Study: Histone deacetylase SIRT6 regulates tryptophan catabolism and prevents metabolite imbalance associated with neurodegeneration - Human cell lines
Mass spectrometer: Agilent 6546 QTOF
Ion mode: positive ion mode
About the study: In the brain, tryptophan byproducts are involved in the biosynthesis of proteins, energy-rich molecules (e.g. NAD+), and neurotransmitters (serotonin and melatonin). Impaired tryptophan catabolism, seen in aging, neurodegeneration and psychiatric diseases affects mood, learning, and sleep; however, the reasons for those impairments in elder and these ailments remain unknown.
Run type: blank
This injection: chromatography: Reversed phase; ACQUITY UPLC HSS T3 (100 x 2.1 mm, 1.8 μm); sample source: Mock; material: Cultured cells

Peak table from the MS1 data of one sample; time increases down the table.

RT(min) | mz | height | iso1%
11.24 | 927.445 | 1.0e4 | 66
11.24 | 695.314 | 8.8e3 | -
11.24 | 939.014 | 8.5e3 | -
11.26 | 266.151 | 1.5e4 | -
11.26 | 123.116 | 8.5e3 | -
11.26 | 952.463 | 8.2e3 | -
11.28 | 273.253 | 2.5e4 | 21
11.28 | 367.256 | 1.6e4 | -
11.28 | 709.662 | 1.4e4 | -
11.28 | 253.142 | 8.9e3 | -
11.28 | 268.188 | 8.8e3 | -
11.28 | 195.138 | 8.7e3 | -
11.30 | 242.284 | 4.2e4 | -
11.30 | 749.676 | 1.3e4 | -
11.32 | 941.974 | 1.8e4 | -
11.32 | 91.511 | 9.6e3 | -
11.32 | 618.298 | 9.2e3 | -
11.32 | 759.688 | 8.4e3 | -
11.34 | 351.214 | 7.6e3 | -
11.36 | 228.268 | 4.0e4 | -
11.36 | 920.996 | 2.1e4 | -
11.36 | 931.486 | 1.7e4 | -
11.36 | 926.944 | 1.1e4 | -
11.36 | 709.996 | 8.6e3 | 66
11.38 | 759.019 | 2.4e4 | -
11.38 | 224.146 | 2.4e4 | -
11.38 | 211.130 | 1.4e4 | -
11.38 | 989.998 | 9.8e3 | 68
11.38 | 225.148 | 7.9e3 | -
11.41 | 157.122 | 4.1e4 | -
11.41 | 283.093 | 3.9e4 | -
11.41 | 306.169 | 3.1e4 | -
11.41 | 207.135 | 2.6e4 | -
11.41 | 613.664 | 2.4e4 | 68
11.41 | 278.138 | 2.2e4 | -
11.41 | 261.111 | 2.1e4 | -
11.41 | 938.982 | 8.1e3 | -
11.41 | 753.684 | 7.8e3 | 142
11.43 | 648.662 | 9.8e3 | -
11.43 | 869.944 | 8.2e3 | -
11.45 | 885.073 | 3.0e4 | -
11.45 | 704.666 | 1.1e4 | -
11.45 | 359.240 | 8.8e3 | -
11.47 | 704.356 | 2.4e4 | -
11.47 | 618.633 | 8.7e3 | 78
11.49 | 255.159 | 4.0e4 | -
11.49 | 294.240 | 1.9e4 | -
11.49 | 806.932 | 1.1e4 | 49
11.49 | 815.956 | 7.9e3 | -
11.51 | 243.159 | 2.1e4 | -
11.51 | 758.348 | 1.7e4 | -
11.51 | 354.284 | 8.1e3 | -
11.53 | 265.140 | 5.1e4 | -
11.53 | 971.483 | 1.4e4 | -
11.53 | 695.060 | 1.0e4 | -
11.53 | 288.216 | 9.4e3 | -
11.53 | 265.177 | 7.9e3 | -
11.55 | 223.063 | 4.8e4 | -
11.55 | 315.214 | 1.3e4 | -
11.55 | 749.341 | 1.1e4 | -
11.55 | 614.333 | 1.0e4 | -
11.55 | 310.258 | 9.9e3 | -
11.55 | 293.232 | 9.3e3 | -
11.57 | 980.995 | 5.1e4 | -
11.59 | 181.122 | 2.5e4 | -
11.59 | 413.336 | 1.4e4 | -
11.59 | 472.323 | 1.3e4 | -
11.59 | 794.966 | 9.8e3 | -
11.59 | 983.001 | 8.4e3 | -
11.61 | 251.172 | 4.4e4 | -
11.61 | 704.690 | 2.6e4 | -
11.61 | 318.299 | 9.8e3 | -
11.64 | 180.136 | 2.2e4 | -
11.64 | 259.201 | 1.1e4 | -
11.64 | 750.011 | 9.4e3 | -
11.66 | 930.481 | 2.8e4 | -
11.66 | 934.510 | 1.6e4 | -
11.66 | 302.304 | 1.1e4 | -
11.66 | 971.985 | 1.1e4 | -
11.66 | 623.007 | 9.7e3 | -
11.66 | 714.035 | 9.5e3 | -
11.66 | 695.315 | 7.8e3 | -
11.66 | 979.985 | 7.7e3 | 103
11.68 | 118.094 | 3.4e4 | -
11.68 | 251.125 | 3.1e4 | -
11.68 | 166.122 | 1.0e4 | -
11.68 | 921.495 | 1.0e4 | -
11.68 | 94.045 | 8.3e3 | -
11.70 | 266.232 | 3.1e4 | -
11.70 | 294.263 | 2.1e4 | -
11.70 | 764.347 | 8.5e3 | -
11.72 | 239.164 | 4.8e4 | -
11.72 | 277.141 | 4.2e4 | -
11.72 | 300.216 | 3.9e4 | -
11.72 | 648.327 | 1.4e4 | -
11.72 | 647.657 | 1.3e4 | -
11.74 | 992.487 | 1.4e4 | -
11.74 | 972.486 | 7.7e3 | -
11.74 | 710.361 | 7.6e3 | 75
11.76 | 455.383 | 3.0e4 | -
